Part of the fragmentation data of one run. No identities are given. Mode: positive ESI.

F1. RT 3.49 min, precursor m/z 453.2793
MZ,rel_int
453.2797,100
451.2661,69
451.1766,8
434.2671,7
267.1221,6
251.0595,6
219.1273,6
207.0748,6
137.0540,6
97.0673,8

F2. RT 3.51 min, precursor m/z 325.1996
MZ,rel_int
309.1685,53
308.1950,59
307.1894,60
303.1833,53
251.1559,70
233.1561,55
209.1508,100
181.1170,51
167.1063,52
159.1183,77

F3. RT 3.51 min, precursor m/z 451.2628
MZ,rel_int
451.2632,100
449.2445,21
405.2010,14
387.1900,6
307.1599,7
285.1193,8
183.1003,9
179.0995,6
167.0977,7
156.0784,11

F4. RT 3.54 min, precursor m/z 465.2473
MZ,rel_int
465.2527,100
463.2973,12
463.2464,18
463.2243,19
449.2570,9
291.1285,9
265.1419,8
251.1263,24
121.0396,8
95.0494,8

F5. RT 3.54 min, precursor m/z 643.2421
MZ,rel_int
641.3099,54
417.1535,100
377.1977,49
370.2757,64
339.1212,52
313.0886,59
233.0775,75
191.0686,52
167.0687,77
161.0536,57

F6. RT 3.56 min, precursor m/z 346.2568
MZ,rel_int
346.2554,100
311.1956,20
211.1262,13
155.1086,17
133.0986,18
129.0765,14
111.0429,16
109.1028,20
105.0312,14
93.0660,12

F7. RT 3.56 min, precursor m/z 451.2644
MZ,rel_int
451.2674,100
449.2480,36
435.2858,11
388.1875,8
342.2173,7
324.0923,7
299.0929,8
249.1469,9
167.0761,11
155.1005,10

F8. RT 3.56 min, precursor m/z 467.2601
MZ,rel_int
467.2606,100
465.2516,48
407.2097,6
295.1557,9
289.1364,10
285.1865,7
283.1888,8
258.0335,7
252.1232,6
207.1016,7

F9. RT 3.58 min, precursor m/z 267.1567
MZ,rel_int
267.1580,100
249.1831,7
249.1434,11
249.1128,7
248.1334,6
221.2057,7
159.0781,7
158.1090,6
99.0447,6
95.0881,7

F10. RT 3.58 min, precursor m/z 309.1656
MZ,rel_int
309.1646,100
293.2124,43
293.1721,17
292.2239,20
291.2089,32
273.1849,24
215.1330,17
173.1294,18
165.0916,24
121.1031,17

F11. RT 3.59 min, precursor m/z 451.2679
MZ,rel_int
451.2628,100
449.2546,18
449.2202,9
435.2747,7
433.2470,8
413.2189,5
251.1246,6
177.0532,9
163.0775,6
109.0677,5

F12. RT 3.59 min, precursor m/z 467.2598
MZ,rel_int
467.2581,100
465.2477,67
447.2714,13
403.1064,13
277.1610,13
265.1431,23
195.0666,12
188.1128,12
173.1388,12
93.0682,13

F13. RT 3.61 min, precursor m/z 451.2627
MZ,rel_int
451.2641,100
449.2574,23
449.2235,13
435.2662,11
433.2516,11
275.1603,6
245.1317,9
193.1212,6
177.0515,9
163.0496,6

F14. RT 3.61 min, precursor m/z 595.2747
MZ,rel_int
593.3688,90
593.3235,74
593.2123,99
351.1769,80
331.1501,76
307.1698,71
283.1718,100
237.0892,79
179.0723,73
133.0536,75

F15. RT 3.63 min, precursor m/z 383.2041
MZ,rel_int
383.2021,100
381.2249,16
381.1891,19
365.2256,14
351.1247,20
305.2136,14
281.1392,14
209.1076,13
165.0880,19
123.0419,27

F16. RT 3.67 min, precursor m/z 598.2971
MZ,rel_int
598.2967,100
596.3881,20
596.3156,27
595.3447,62
416.1456,22
383.2012,20
211.0925,23
184.0716,46
167.0699,34
165.0918,18

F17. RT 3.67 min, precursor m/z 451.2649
MZ,rel_int
451.2645,100
449.2543,25
433.2564,7
432.2516,4
413.2500,5
405.2451,4
393.1928,6
249.1105,4
227.1284,7
123.0798,5

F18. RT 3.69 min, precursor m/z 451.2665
MZ,rel_int
451.2660,100
449.2538,37
435.2623,5
433.2659,7
405.2187,5
393.2204,6
335.1868,6
227.1254,6
173.1140,8
167.1053,5

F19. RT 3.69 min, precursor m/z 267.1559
MZ,rel_int
251.1524,44
249.1467,100
211.1311,27
209.1177,35
193.1270,35
163.1104,43
151.1125,30
119.0833,38
109.0250,30
107.0785,28

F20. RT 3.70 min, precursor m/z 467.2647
MZ,rel_int
467.2612,100
465.2486,79
451.2638,12
409.2162,22
351.1837,31
323.1801,15
305.1605,13
236.0767,13
217.1431,26
211.0858,12

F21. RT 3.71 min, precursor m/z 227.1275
MZ,rel_int
227.1287,100
209.1872,30
209.1493,41
183.1026,15
173.1306,15
149.0605,20
127.0337,12
123.0802,12
105.0674,11
99.0819,18

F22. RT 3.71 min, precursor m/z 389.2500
MZ,rel_int
389.2498,100
369.1361,7
357.1351,5
353.2425,10
337.1041,6
195.1160,5
191.0668,6
183.0990,7
167.0668,6
120.0829,6

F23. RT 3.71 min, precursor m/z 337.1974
MZ,rel_int
337.1981,100
335.1854,15
301.1389,6
299.1668,6
289.1761,6
258.1418,6
241.1670,6
205.1002,6
197.1423,6
137.0875,7

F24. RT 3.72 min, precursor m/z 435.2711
MZ,rel_int
435.2698,100
433.2345,18
415.1853,10
363.2352,10
281.0354,9
277.1617,10
247.1391,12
173.1009,9
139.1066,11
132.0674,14

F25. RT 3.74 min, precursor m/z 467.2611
MZ,rel_int
467.2642,100
465.2844,36
465.2452,83
465.1991,13
447.2603,12
431.2265,14
351.1734,15
325.1574,12
166.0937,13
86.0642,11

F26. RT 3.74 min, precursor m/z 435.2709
MZ,rel_int
435.2691,100
433.2578,24
433.2169,17
418.2569,7
417.2628,7
417.2351,8
317.1652,12
269.1211,6
177.0499,11
133.0857,7

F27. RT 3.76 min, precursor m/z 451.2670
MZ,rel_int
451.2654,100
449.2526,30
433.2597,7
431.2263,6
431.1969,6
299.0936,8
237.1040,7
161.0556,6
139.0419,4
111.0414,4

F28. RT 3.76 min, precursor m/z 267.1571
MZ,rel_int
267.1558,100
249.1442,17
205.0816,9
190.1346,10
189.1244,20
183.0999,10
158.0060,10
129.0892,8
127.0651,8
125.0573,16

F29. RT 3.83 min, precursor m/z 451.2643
MZ,rel_int
451.2683,100
449.2445,51
433.2361,9
431.2355,11
393.2334,8
333.1640,11
277.1413,8
251.1210,10
245.1384,8
231.1223,9

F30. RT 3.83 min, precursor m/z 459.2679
MZ,rel_int
459.2672,100
457.2319,42
423.2478,44
417.2706,39
416.2659,87
325.1871,38
321.1075,38
224.1373,53
215.1369,47
154.1249,56

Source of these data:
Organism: Homo sapiens
MS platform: maXis
Study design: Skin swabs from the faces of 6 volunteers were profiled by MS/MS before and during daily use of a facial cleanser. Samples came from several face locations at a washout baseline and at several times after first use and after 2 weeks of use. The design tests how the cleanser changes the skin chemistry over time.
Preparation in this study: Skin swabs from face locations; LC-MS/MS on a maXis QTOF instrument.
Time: day 1, 8 hours after first use
Treatment: Colgate facial cleanser
Material: facial skin swab
Study: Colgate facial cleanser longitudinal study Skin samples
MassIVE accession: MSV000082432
